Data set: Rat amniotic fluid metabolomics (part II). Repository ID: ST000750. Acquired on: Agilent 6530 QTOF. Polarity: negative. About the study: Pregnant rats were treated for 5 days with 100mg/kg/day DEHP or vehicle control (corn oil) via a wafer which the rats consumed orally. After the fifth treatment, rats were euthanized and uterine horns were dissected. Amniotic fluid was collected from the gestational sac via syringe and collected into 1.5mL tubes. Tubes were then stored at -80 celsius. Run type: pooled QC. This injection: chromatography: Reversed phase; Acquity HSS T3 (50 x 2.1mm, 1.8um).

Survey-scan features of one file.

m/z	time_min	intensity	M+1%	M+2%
636.262	21.95	9.7e3	41	17
650.277	21.95	9.1e3	47	15
694.288	21.95	6.6e3	37	15
622.294	21.95	4.5e3	43	-
504.312	21.95	4.4e3	-	-
624.280	21.95	2.6e3	-	-
950.650	21.95	2.4e3	73	-
463.324	21.95	1.5e3	-	-
480.339	21.95	1.5e3	-	-
383.230	21.96	5.2e3	26	-
378.265	21.96	5.2e3	-	-
173.926	21.96	4.6e3	-	-
995.611	21.96	4.3e3	64	27
132.868	21.96	2.0e3	-	-
159.946	21.96	1.7e3	-	-
505.342	21.96	1.6e3	-	-
516.288	21.97	9.5e3	31	39
594.304	21.97	4.7e3	31	-
129.937	21.97	4.2e3	-	-
674.276	21.97	4.2e3	43	-
660.262	21.97	4.2e3	40	-
718.287	21.97	3.0e3	47	-
544.272	21.97	2.5e3	-	-
581.302	21.97	2.4e3	-	-
583.326	21.97	2.1e3	-	-
598.251	21.97	2.1e3	-	-
957.597	21.97	2.0e3	45	-
646.288	21.97	1.8e3	41	59
576.204	21.97	1.7e3	-	-
115.955	21.97	1.7e3	-	-
786.275	21.97	1.6e3	43	-
656.315	21.98	9.1e3	35	13
602.301	21.98	3.0e3	32	-
119.908	21.98	3.0e3	-	-
724.301	21.98	2.2e3	-	-
508.324	21.98	2.0e3	-	-
249.184	21.98	1.7e3	-	-
662.288	21.98	1.7e3	-	-
145.925	21.99	3.0e3	-	-
981.597	21.99	1.9e3	-	-
118.927	21.99	1.6e3	-	-
568.268	22.00	5.7e3	34	-
381.259	22.00	4.0e3	-	-
600.207	22.00	3.3e3	43	-
498.321	22.00	2.3e3	-	-
630.240	22.00	2.0e3	-	-
499.327	22.00	1.5e3	-	-
433.296	22.00	3.2e3	-	-
380.259	22.00	2.8e3	-	-
407.282	22.00	2.7e3	31	-
591.352	22.00	2.6e3	52	-
115.921	22.00	1.9e3	-	-
479.336	22.01	4.3e3	-	-
552.331	22.01	3.2e3	-	-
114.934	22.01	1.6e3	-	-
134.893	22.02	5.5e3	-	-
163.897	22.02	3.2e3	-	-
483.367	22.03	4.5e3	30	-
98.939	22.03	3.5e3	-	-
136.892	22.03	2.4e3	-	-
361.238	22.03	2.0e3	-	-
505.348	22.03	1.7e3	40	-
310.930	22.03	1.5e3	-	-
311.170	22.04	4.7e3	21	-
351.253	22.04	4.3e3	-	-
128.950	22.04	3.9e3	-	-
117.929	22.04	3.5e3	-	-
325.112	22.04	3.2e3	-	-
335.218	22.04	2.8e3	-	-
344.085	22.04	2.6e3	-	-
369.244	22.04	2.2e3	-	-
405.264	22.04	2.0e3	38	-
423.135	22.04	2.0e3	-	-
383.250	22.04	1.8e3	-	-
503.333	22.04	1.6e3	-	-
462.331	22.04	1.5e3	-	-
393.277	22.04	1.5e3	-	-
333.221	22.05	2.2e3	-	-
365.236	22.05	2.0e3	-	-
385.239	22.05	1.8e3	-	-
387.252	22.05	1.8e3	-	-
347.254	22.05	1.5e3	-	-
357.208	22.05	5.2e3	26	-
354.114	22.05	5.0e3	-	-
622.290	22.05	5.0e3	-	-
700.306	22.05	4.3e3	-	-
269.212	22.05	3.4e3	14	-
762.276	22.05	2.6e3	45	-
882.588	22.05	2.3e3	-	-
467.333	22.05	1.5e3	35	-
636.261	22.06	1.0e4	41	14
694.288	22.06	7.2e3	40	-
373.117	22.06	2.4e3	18	38
585.342	22.06	2.1e3	40	-
712.259	22.06	1.5e3	36	-
504.310	22.07	7.6e3	33	-
566.547	22.07	2.1e3	-	-
818.590	22.08	3.0e3	49	16
674.277	22.09	2.9e3	-	-
528.310	22.09	2.1e3	-	-
718.288	22.10	1.6e3	50	-
544.268	22.10	5.3e3	30	-
602.301	22.10	2.5e3	-	-
977.569	22.10	1.9e3	-	-
576.204	22.10	1.9e3	-	-
953.566	22.10	1.5e3	-	-
568.269	22.11	6.0e3	26	-
600.202	22.11	1.8e3	50	-
971.610	22.12	1.0e4	-	-
323.259	22.12	7.0e3	25	-
345.243	22.12	4.8e3	-	-
335.230	22.12	3.4e3	-	-
273.186	22.12	2.3e3	-	-
973.618	22.12	1.9e3	-	-
480.314	22.13	6.3e3	-	-
439.341	22.13	3.9e3	32	-
354.115	22.13	2.4e3	-	-
299.411	22.13	1.6e3	-	-
339.254	22.14	7.1e3	25	-
670.289	22.14	6.4e3	-	-
393.285	22.14	1.9e3	-	-
688.264	22.14	1.6e3	31	52
526.292	22.15	7.4e3	-	-
453.288	22.15	5.6e3	-	-
794.590	22.15	5.3e3	46	15
598.291	22.15	3.8e3	-	-
527.303	22.15	2.9e3	-	-
947.612	22.15	2.6e3	53	-
557.310	22.15	1.6e3	-	-
371.231	22.15	6.8e3	-	-
437.326	22.15	5.3e3	28	-
738.276	22.15	2.6e3	42	-
337.230	22.15	2.2e3	-	-
842.591	22.15	2.1e3	57	-
367.245	22.16	8.3e3	-	-
375.254	22.16	3.2e3	30	-
213.186	22.16	2.3e3	-	-
257.212	22.17	3.2e3	-	-
279.163	22.17	1.7e3	-	-
381.260	22.18	4.9e3	-	-
580.316	22.18	4.9e3	40	-
185.118	22.18	2.9e3	-	-
658.334	22.18	2.7e3	-	-
119.908	22.18	2.4e3	-	-
512.275	22.18	1.5e3	-	-
163.897	22.19	2.8e3	-	-
242.943	22.19	2.8e3	-	-
327.254	22.19	1.9e3	25	29
174.956	22.20	1.1e4	-	-
385.259	22.20	6.5e3	27	43
503.317	22.20	2.1e3	-	-
164.927	22.20	1.9e3	-	-
211.133	22.20	1.9e3	-	-
227.129	22.20	1.6e3	-	-
485.331	22.20	1.5e3	-	-
553.402	22.20	1.5e3	-	-
321.243	22.20	1.1e4	22	-
311.169	22.20	1.0e4	19	-
134.893	22.20	5.2e3	14	-
502.296	22.20	5.2e3	-	-
435.313	22.20	5.1e3	41	-
351.253	22.20	4.8e3	24	-
128.950	22.20	4.4e3	-	-
479.337	22.20	3.9e3	-	-
98.939	22.20	3.5e3	-	-
309.175	22.20	2.5e3	-	-
495.189	22.20	2.4e3	-	-
462.330	22.20	2.2e3	-	-
459.312	22.20	1.9e3	33	-
357.215	22.20	1.8e3	-	-
433.291	22.20	1.5e3	-	-
333.221	22.21	9.2e3	23	-
397.170	22.21	4.0e3	-	-
187.098	22.21	2.6e3	-	-
483.359	22.21	2.2e3	-	-
398.174	22.21	2.0e3	-	-
792.576	22.22	1.0e4	49	27
670.290	22.22	7.2e3	35	-
426.172	22.22	4.8e3	-	-
598.291	22.22	4.2e3	-	-
629.517	22.22	3.3e3	45	27
643.532	22.22	3.2e3	39	-
610.318	22.22	1.9e3	-	-
688.264	22.22	1.7e3	-	-
958.672	22.22	1.7e3	62	-
441.353	22.22	1.4e3	-	-
525.372	22.23	1.6e3	-	-
447.171	22.23	1.5e3	-	-
480.311	22.24	1.1e4	-	-
467.195	22.25	1.8e3	40	-
225.186	22.25	3.3e3	14	-
271.228	22.26	8.1e3	19	-
400.214	22.26	3.9e3	-	-
947.612	22.27	9.6e3	52	19
565.276	22.27	1.5e3	-	-
520.269	22.28	1.9e3	-	-
627.281	22.29	5.9e3	30	-
295.227	22.29	4.8e3	23	-
211.134	22.29	4.0e3	-	-
421.296	22.29	1.5e3	33	-
